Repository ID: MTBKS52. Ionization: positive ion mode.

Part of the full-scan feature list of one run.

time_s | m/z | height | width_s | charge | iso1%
1084 | 322.352 | 1.9e1 | 4 | - | -
1084 | 363.824 | 1.4e1 | 4 | - | -
1084 | 190.962 | 1.1e1 | 4 | - | -
1085 | 385.828 | 6.2e1 | 5 | - | -
1085 | 112.018 | 4.3e1 | 3 | - | -
1085 | 173.955 | 3.0e1 | 3 | - | -
1085 | 408.782 | 1.7e1 | 5 | - | -
1086 | 139.968 | 6.7e1 | 4 | - | -
1086 | 455.773 | 3.7e1 | 5 | - | -
1086 | 127.971 | 9.1e0 | 4 | - | -
1087 | 139.961 | 4.8e1 | 5 | - | -
1088 | 114.969 | 4.0e1 | 9 | - | -
1088 | 304.889 | 3.2e1 | 4 | - | -
1088 | 293.833 | 2.7e1 | 3 | - | -
1089 | 184.984 | 5.0e1 | 7 | - | -
1089 | 110.519 | 2.2e1 | 4 | - | -
1089 | 355.832 | 1.1e1 | 5 | - | -
1090 | 301.847 | 1.1e1 | 4 | - | -
1090 | 139.966 | 6.6e1 | 8 | - | -
1090 | 235.937 | 1.7e1 | 5 | - | -
1090 | 131.926 | 1.0e1 | 7 | - | -
1091 | 260.899 | 7.1e0 | 5 | - | -
1091 | 165.450 | 5.3e1 | 5 | - | -
1091 | 171.993 | 4.8e1 | 4 | - | -
1091 | 172.956 | 1.7e1 | 5 | - | -
1092 | 139.026 | 2.1e1 | 9 | - | -
1092 | 136.465 | 1.1e1 | 6 | - | -
1093 | 128.957 | 6.9e1 | 8 | - | -
1093 | 149.956 | 3.8e1 | 4 | - | -
1093 | 117.933 | 1.4e1 | 3 | - | -
1093 | 112.013 | 2.0e1 | 5 | - | -
1093 | 406.779 | 7.1e0 | 5 | - | -
1094 | 143.965 | 4.2e1 | 4 | - | -
1094 | 294.884 | 7.1e0 | 4 | - | -
1094 | 183.998 | 1.2e1 | 5 | - | -
1094 | 117.970 | 5.1e0 | 6 | - | -
1095 | 562.622 | 5.1e0 | 3 | - | -
1095 | 238.933 | 1.2e1 | 3 | - | -
1096 | 111.021 | 5.1e1 | 3 | - | -
1097 | 258.884 | 7.4e1 | 6 | - | -
1097 | 195.918 | 1.7e1 | 5 | - | -
1097 | 144.996 | 1.0e1 | 4 | - | -
1098 | 143.959 | 4.8e1 | 6 | - | -
1098 | 185.952 | 1.6e1 | 3 | - | -
1098 | 313.889 | 4.1e0 | 5 | - | -
1099 | 186.958 | 7.6e1 | 7 | - | -
1099 | 223.905 | 1.3e1 | 4 | - | -
1099 | 444.796 | 3.0e0 | 6 | - | -
1100 | 135.952 | 9.1e0 | 4 | - | -
1100 | 187.974 | 7.1e0 | 4 | - | -
1100 | 114.968 | 2.4e1 | 4 | - | -
1101 | 111.973 | 2.0e1 | 2 | - | -
1101 | 119.050 | 8.1e0 | 3 | - | -
1101 | 579.690 | 3.0e0 | 4 | - | -
1101 | 235.943 | 7.1e0 | 6 | - | -
1102 | 159.968 | 4.3e1 | 12 | - | -
1102 | 110.021 | 3.3e1 | 6 | - | -
1102 | 139.024 | 2.3e1 | 4 | - | -
1103 | 142.966 | 6.2e1 | 4 | - | -
1103 | 117.935 | 1.7e1 | 6 | - | -
1103 | 246.859 | 1.1e1 | 3 | - | -
1103 | 305.887 | 8.8e0 | 4 | - | -
1104 | 151.943 | 1.1e1 | 7 | - | -
1104 | 146.981 | 7.8e0 | 4 | - | -
1104 | 101.040 | 6.5e0 | 2 | - | -
1104 | 193.921 | 7.5e1 | 4 | - | -
1105 | 165.450 | 2.3e1 | 3 | - | -
1105 | 185.970 | 1.5e1 | 3 | - | -
1106 | 156.983 | 1.6e1 | 7 | - | -
1106 | 158.001 | 1.4e1 | 7 | - | -
1107 | 211.930 | 7.8e0 | 6 | - | -
1107 | 180.997 | 6.1e0 | 7 | - | -
1107 | 140.963 | 1.3e1 | 3 | - | -
1107 | 336.828 | 1.0e1 | 3 | - | -
1107 | 102.013 | 8.4e0 | 15 | - | -
1107 | 138.984 | 4.1e0 | 7 | - | -
1108 | 234.958 | 4.6e1 | 4 | - | -
1108 | 128.955 | 3.9e1 | 4 | - | -
1108 | 142.963 | 5.7e1 | 10 | - | -
1108 | 163.944 | 1.2e1 | 4 | - | -
1108 | 183.992 | 5.1e0 | 5 | - | -
1109 | 171.998 | 1.4e1 | 4 | - | -
1109 | 340.845 | 1.3e1 | 6 | - | -
1109 | 103.950 | 7.9e0 | 6 | - | -
1109 | 107.949 | 6.1e0 | 4 | - | -
1109 | 112.958 | 1.1e1 | 11 | - | -
1110 | 139.972 | 5.0e1 | 4 | - | -
1111 | 305.829 | 5.1e0 | 4 | - | -
1112 | 154.994 | 1.8e1 | 5 | - | -
1112 | 128.960 | 3.9e1 | 3 | - | -
1113 | 114.968 | 2.3e1 | 5 | - | -
1113 | 117.937 | 2.0e1 | 5 | - | -
1114 | 186.953 | 4.4e1 | 5 | - | -
1114 | 159.972 | 3.1e1 | 4 | - | -
1114 | 304.903 | 1.3e1 | 6 | - | -
1116 | 263.870 | 1.6e1 | 3 | - | -
1116 | 195.921 | 8.1e0 | 6 | - | -
1116 | 100.931 | 9.1e0 | 7 | - | -
1117 | 131.932 | 6.7e0 | 5 | - | -
1117 | 135.948 | 3.3e1 | 7 | - | -
1118 | 408.777 | 1.2e1 | 7 | - | -
1118 | 156.958 | 1.1e1 | 7 | - | -
1119 | 129.951 | 5.1e0 | 7 | - | -
1120 | 128.953 | 3.5e1 | 7 | - | -
1120 | 223.924 | 3.0e0 | 6 | - | -
1121 | 241.876 | 1.0e1 | 4 | - | -
1121 | 140.963 | 8.1e0 | 3 | - | -
1121 | 531.649 | 2.0e0 | 4 | - | -
1122 | 258.880 | 2.5e1 | 5 | - | -
1122 | 130.000 | 5.1e0 | 4 | - | -
1123 | 101.042 | 1.2e1 | 3 | - | -
1123 | 142.768 | 2.0e0 | 5 | - | -
1123 | 118.946 | 6.6e1 | 13 | - | -
1124 | 426.789 | 2.0e0 | 3 | - | -
1124 | 117.935 | 3.3e1 | 15 | - | -
1124 | 128.955 | 3.1e1 | 7 | - | -
1124 | 159.967 | 3.0e1 | 5 | - | -
1124 | 149.946 | 1.2e1 | 5 | - | -
1124 | 136.957 | 3.0e0 | 3 | - | -
1125 | 139.986 | 1.6e1 | 4 | - | -
1125 | 153.954 | 7.1e0 | 4 | - | -
1125 | 131.965 | 8.1e0 | 4 | - | -
1126 | 143.959 | 5.1e1 | 10 | - | -
1126 | 111.030 | 2.6e1 | 11 | - | -
1126 | 101.053 | 8.7e0 | 4 | - | -
1127 | 106.993 | 8.1e0 | 3 | - | -
1127 | 133.948 | 6.1e0 | 5 | - | -
1127 | 363.796 | 4.1e0 | 4 | - | -
1127 | 655.558 | 3.0e0 | 4 | - | -
1127 | 503.716 | 2.0e0 | 3 | - | -
1129 | 107.948 | 1.6e1 | 5 | - | -
1129 | 210.921 | 1.5e1 | 4 | - | -
1129 | 130.008 | 1.0e1 | 7 | - | -
1129 | 556.691 | 3.0e0 | 4 | - | -
1129 | 116.955 | 5.3e0 | 3 | - | -
1129 | 131.926 | 4.1e0 | 7 | - | -
1130 | 176.979 | 4.1e0 | 5 | - | -
1130 | 113.968 | 6.1e1 | 14 | - | -
1130 | 136.948 | 6.1e0 | 5 | - | -
1130 | 125.962 | 4.1e0 | 4 | - | -
1130 | 137.058 | 3.7e0 | 4 | - | -
1131 | 142.565 | 2.0e0 | 4 | - | -
1132 | 145.943 | 4.2e1 | 5 | - | -
1132 | 275.911 | 8.1e0 | 3 | - | -
1132 | 474.797 | 3.0e0 | 5 | - | -
1132 | 128.945 | 2.0e1 | 3 | - | -
1132 | 339.872 | 6.1e0 | 6 | - | -
1132 | 131.971 | 4.1e0 | 3 | - | -
1133 | 111.028 | 2.0e1 | 5 | - | -
1133 | 154.972 | 1.6e1 | 4 | - | -
1133 | 165.064 | 3.0e0 | 4 | - | -
1134 | 179.078 | 1.1e1 | 3 | - | -
1134 | 133.936 | 2.0e0 | 3 | - | -
1135 | 183.964 | 3.0e0 | 4 | - | -
1135 | 135.951 | 3.8e1 | 5 | - | -
1135 | 119.053 | 7.4e0 | 3 | - | -
1136 | 102.017 | 6.7e0 | 3 | - | -
1137 | 183.964 | 3.0e0 | 4 | - | -
1137 | 126.974 | 3.0e0 | 4 | - | -
1138 | 118.943 | 7.4e1 | 5 | - | -
1138 | 135.947 | 4.3e1 | 4 | 1 | 15
1138 | 146.945 | 3.1e1 | 4 | - | -
1138 | 303.879 | 9.1e0 | 5 | - | -
1138 | 106.999 | 6.1e0 | 5 | - | -
1139 | 145.936 | 4.2e1 | 5 | - | -
1139 | 117.936 | 2.6e1 | 5 | - | -
1139 | 101.965 | 5.1e0 | 4 | - | -
1139 | 281.040 | 4.1e0 | 6 | - | -
1141 | 113.965 | 3.6e1 | 4 | - | -
1142 | 135.951 | 5.0e1 | 2 | - | -
1142 | 114.968 | 1.1e1 | 7 | - | -
1142 | 405.811 | 2.0e0 | 5 | - | -
1142 | 130.967 | 5.4e1 | 15 | - | -
1142 | 155.996 | 5.1e0 | 4 | - | -
1142 | 295.844 | 3.0e0 | 5 | - | -
1143 | 118.947 | 6.3e1 | 4 | - | -
1143 | 182.971 | 2.5e1 | 5 | - | -
1143 | 159.962 | 1.5e1 | 3 | - | -
1143 | 304.927 | 3.1e0 | 4 | - | -
1144 | 128.950 | 2.3e1 | 4 | - | -
1144 | 107.003 | 5.9e0 | 5 | - | -
1145 | 146.937 | 3.0e1 | 8 | - | -
1145 | 100.941 | 8.0e0 | 4 | - | -
1145 | 140.955 | 6.1e0 | 4 | - | -
1145 | 190.958 | 2.0e0 | 5 | - | -
1146 | 139.027 | 2.2e1 | 6 | - | -
1146 | 149.949 | 1.8e1 | 5 | - | -
1147 | 153.953 | 1.1e1 | 4 | - | -
1148 | 126.974 | 5.1e0 | 5 | - | -
1149 | 145.932 | 3.4e1 | 7 | - | -
1149 | 294.850 | 5.1e0 | 5 | - | -
1149 | 259.870 | 4.4e0 | 5 | - | -
1150 | 113.966 | 3.6e1 | 3 | - | -
1150 | 128.958 | 2.0e1 | 7 | - | -
1150 | 179.071 | 8.1e0 | 3 | - | -
1150 | 128.028 | 6.1e0 | 5 | - | -
1151 | 198.897 | 3.0e0 | 3 | - | -
1151 | 143.961 | 3.4e1 | 8 | - | -
1151 | 101.056 | 6.2e0 | 4 | - | -
1151 | 346.813 | 3.0e0 | 4 | - | -
